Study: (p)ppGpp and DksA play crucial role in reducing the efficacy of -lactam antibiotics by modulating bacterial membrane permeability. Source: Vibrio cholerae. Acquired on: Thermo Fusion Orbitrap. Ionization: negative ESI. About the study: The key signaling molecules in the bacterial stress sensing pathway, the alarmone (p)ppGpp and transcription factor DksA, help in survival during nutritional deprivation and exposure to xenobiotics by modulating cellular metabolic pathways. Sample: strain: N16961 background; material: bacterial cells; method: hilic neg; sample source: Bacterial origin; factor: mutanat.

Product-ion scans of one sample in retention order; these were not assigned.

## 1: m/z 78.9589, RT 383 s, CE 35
59.7969 2
60.0487 2
60.1323 2
62.8346 2
62.9636 7
65.5017 2
66.7460 2
76.7451 2
76.8430 2
78.9587 100

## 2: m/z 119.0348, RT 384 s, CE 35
59.0135 100

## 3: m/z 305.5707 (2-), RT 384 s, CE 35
58.0294 10
74.0244 24
86.0244 9
99.0560 34
128.0349 100
135.0557 10
143.0458 96
169.0612 9
175.0178 10
179.0457 29
210.0881 22
254.0780 27
272.0884 46
304.0608 17

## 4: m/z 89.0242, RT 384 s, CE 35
77.3056 21
89.0240 100

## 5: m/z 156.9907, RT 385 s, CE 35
59.0135 100

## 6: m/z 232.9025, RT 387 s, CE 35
59.0134 11
78.9587 86
96.9692 100

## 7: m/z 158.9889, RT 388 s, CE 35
59.0135 100
61.0178 6

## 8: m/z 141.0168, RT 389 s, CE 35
59.0135 100

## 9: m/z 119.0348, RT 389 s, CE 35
59.0135 100

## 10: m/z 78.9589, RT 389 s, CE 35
53.8716 4
62.9637 8
63.8732 5
78.9587 100

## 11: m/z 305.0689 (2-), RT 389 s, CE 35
52.1943 35
64.1715 36
71.5213 35
99.0557 39
128.0347 94
143.0456 96
160.0072 35
173.5432 100
179.0455 51
224.1981 35
261.5766 36
272.0880 70
293.1811 43
365.3649 36

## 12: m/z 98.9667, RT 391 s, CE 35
59.0135 27
60.9928 100
71.0206 13
80.9630 30
